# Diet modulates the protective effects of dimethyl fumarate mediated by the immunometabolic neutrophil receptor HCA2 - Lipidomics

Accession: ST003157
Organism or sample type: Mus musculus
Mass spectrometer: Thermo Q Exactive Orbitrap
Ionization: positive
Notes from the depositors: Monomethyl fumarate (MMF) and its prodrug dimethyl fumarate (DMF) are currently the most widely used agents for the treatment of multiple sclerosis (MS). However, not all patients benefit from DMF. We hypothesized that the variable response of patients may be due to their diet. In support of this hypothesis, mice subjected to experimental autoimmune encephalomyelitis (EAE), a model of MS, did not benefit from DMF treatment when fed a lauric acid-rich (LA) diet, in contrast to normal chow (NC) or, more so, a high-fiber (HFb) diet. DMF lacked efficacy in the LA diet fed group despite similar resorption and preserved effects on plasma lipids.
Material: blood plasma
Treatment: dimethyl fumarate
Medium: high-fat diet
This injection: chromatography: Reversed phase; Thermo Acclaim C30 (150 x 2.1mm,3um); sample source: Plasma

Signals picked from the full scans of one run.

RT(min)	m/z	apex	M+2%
7.44	1217.314	1.8e6	-
7.44	830.462	1.3e6	-
7.44	988.523	1.3e6	-
7.44	1192.306	1.3e6	-
7.44	777.590	1.1e6	-
7.44	1251.811	9.8e5	-
7.44	828.044	8.9e5	-
7.44	1285.809	7.1e5	-
7.44	743.460	6.8e5	-
7.44	1167.801	5.5e5	-
7.44	1656.090	5.3e5	-
7.44	1411.001	4.8e5	-
7.44	842.562	4.7e5	-
7.44	817.052	4.7e5	-
7.44	1286.304	4.7e5	-
7.44	703.822	4.4e5	-
7.44	758.570	4.3e5	-
7.44	760.199	3.9e5	-
7.44	786.598	3.4e5	-
7.44	765.522	3.4e5	-
7.44	862.498	2.8e5	-
7.48	727.573	6.3e6	11
7.48	1510.078	2.5e6	-
7.48	742.536	2.2e6	-
7.48	1532.060	1.9e6	-
7.48	749.554	1.5e6	-
7.48	887.511	1.2e6	-
7.48	900.556	7.8e5	-
7.48	768.494	6.9e5	-
7.48	1024.704	6.4e5	-
7.48	884.537	5.7e5	-
7.48	803.035	5.6e5	-
7.48	1046.718	5.2e5	-
7.48	764.516	4.1e5	-
7.48	939.510	3.5e5	-
7.48	810.595	3.5e5	-
7.53	623.502	2.7e6	-
7.53	1496.820	1.9e6	-
7.53	429.371	1.7e6	-
7.53	800.577	1.4e6	-
7.53	445.366	8.6e5	-
7.53	1003.192	6.2e5	-
7.53	689.480	4.7e5	-
7.53	837.493	4.7e5	-
7.53	848.574	4.3e5	-
7.58	1474.837	3.4e6	-
7.58	790.534	7.0e5	-
7.62	711.539	1.2e7	-
7.62	1534.077	7.7e6	108
7.62	846.520	6.9e6	-
7.62	721.584	5.6e6	-
7.62	880.581	4.9e6	-
7.62	1558.076	4.2e6	-
7.62	1608.092	3.5e6	-
7.62	1486.080	2.0e6	-
7.62	1658.104	1.8e6	-
7.62	814.533	1.5e6	-
7.62	1156.808	1.3e6	-
7.68	803.603	1.1e7	15
7.68	1512.095	9.0e6	53
7.68	788.519	2.2e6	-
7.68	1193.815	2.1e6	-
7.68	1518.104	2.0e6	-
7.68	825.585	1.8e6	-
7.68	1218.820	1.6e6	-
7.68	1621.603	1.6e6	-
7.68	1445.103	1.5e6	-
7.68	1559.586	1.5e6	-
7.68	1602.067	1.5e6	-
7.68	1002.693	1.4e6	-
7.68	1589.118	1.2e6	-
7.68	1627.076	9.8e5	-
7.68	795.514	9.4e5	-
7.68	1170.318	9.3e5	-
7.68	1608.600	8.8e5	-
7.68	1572.590	8.7e5	-
7.68	1676.083	8.2e5	-
7.68	1249.802	7.6e5	-
7.68	1260.804	5.8e5	-
7.68	1721.068	5.7e5	-
7.74	1609.602	7.8e6	24
7.74	1206.320	5.6e6	-
7.74	1231.329	5.5e6	-
7.74	844.520	4.0e6	-
7.74	1584.594	3.9e6	-
7.74	1635.613	3.6e6	-
7.74	738.503	2.9e6	-
7.74	1181.313	2.5e6	-
7.74	1702.095	2.3e6	-
7.74	1623.618	2.2e6	-
7.74	1644.097	2.2e6	-
7.74	1652.080	2.1e6	-
7.74	1240.818	2.0e6	-
7.74	1988.882	1.7e6	-
7.74	1596.595	1.7e6	-
7.74	1220.838	1.7e6	-
7.74	818.056	1.7e6	-
7.74	1173.324	1.6e6	-
7.74	2392.663	1.4e6	-
7.74	1595.083	1.2e6	-
7.74	597.485	1.1e6	-
7.74	1651.075	1.1e6	-
7.74	692.521	1.0e6	-
7.74	1620.094	1.0e6	-
7.74	2045.871	8.7e5	-
7.74	1389.018	8.1e5	-
7.74	980.679	8.1e5	-
7.74	2067.862	8.0e5	-
7.74	1601.065	6.8e5	-
7.74	769.477	6.1e5	-
7.80	896.534	1.0e7	17
7.80	734.573	1.5e6	-
7.80	913.525	1.2e6	-
7.80	1639.589	9.7e5	-
7.80	865.619	9.7e5	-
7.80	804.043	9.6e5	-
7.80	958.663	8.4e5	-
7.80	1274.313	8.0e5	-
7.80	1640.081	7.5e5	-
7.80	719.458	7.0e5	-
7.85	818.566	7.3e6	16
7.85	764.557	2.0e6	-
7.85	1709.055	1.9e6	-
7.91	859.530	9.1e6	-
7.91	881.513	7.7e6	-
7.91	1561.098	5.9e6	-
7.91	1686.059	2.7e6	-
7.91	715.574	2.0e6	-
7.91	1219.831	1.6e6	-
7.91	1735.075	1.3e6	-
7.91	1648.587	1.1e6	-
7.91	936.652	9.4e5	-
7.91	1675.070	6.1e5	-
7.91	840.619	5.0e5	-
7.95	782.493	1.1e7	-
7.95	1538.112	1.1e7	46
7.95	1611.112	9.0e6	-
7.95	1641.087	6.7e6	49
7.95	738.541	4.1e6	-
7.95	782.472	3.2e6	-
7.95	1663.064	3.1e6	-
7.95	1208.333	2.9e6	-
7.95	782.450	2.1e6	-
7.95	805.052	2.1e6	-
7.95	718.537	1.9e6	-
7.95	1208.836	1.9e6	-
7.95	1184.839	1.8e6	-
7.95	1183.325	1.7e6	-
7.95	1626.078	1.3e6	-
7.95	1629.088	1.2e6	-
7.95	1087.683	1.1e6	-
7.95	714.505	8.8e5	-
7.95	1230.324	8.2e5	-
7.95	1257.803	7.8e5	-
7.95	573.487	5.9e5	-
7.95	1768.052	5.9e5	-
8.00	1638.144	1.1e7	54
8.00	1667.105	8.1e6	48
8.00	885.546	7.2e6	20
8.00	586.436	5.5e6	-
8.00	1550.111	4.5e6	-
8.00	1195.329	4.3e6	-
8.00	1689.084	4.0e6	83
8.00	820.523	3.1e6	-
8.00	1586.610	2.9e6	-
8.00	1574.106	2.3e6	-
8.00	1233.339	1.8e6	-
8.00	1654.090	1.7e6	46
8.00	1661.590	1.0e6	-
8.00	841.616	9.8e5	-
8.00	1625.600	9.5e5	-
8.00	1188.826	7.6e5	-
8.00	1364.017	6.7e5	-
8.07	872.536	7.2e6	15
8.07	764.522	5.2e6	-
8.07	907.529	4.5e6	21
8.07	1660.127	4.3e6	-
8.07	790.534	4.1e6	-
8.07	777.588	2.4e6	-
8.07	929.509	1.9e6	-
8.07	1711.064	1.9e6	80
8.07	1617.080	1.5e6	-
8.07	1619.092	1.0e6	-
8.07	1737.083	9.3e5	-
8.07	817.050	7.3e5	-
8.07	1680.097	6.1e5	-
8.07	256.299	4.1e5	-
8.13	852.557	5.4e6	-
8.13	779.605	3.8e6	-
8.13	835.532	2.0e6	-
8.13	858.520	1.6e6	-
8.13	889.525	1.1e6	-
8.13	946.554	8.7e5	-
8.13	765.560	8.3e5	-
8.13	940.522	7.5e5	-
8.13	866.620	7.5e5	-
8.13	881.576	4.8e5	-
8.18	1476.855	9.1e6	38
8.18	816.549	6.2e6	-
8.18	1498.836	4.8e6	37
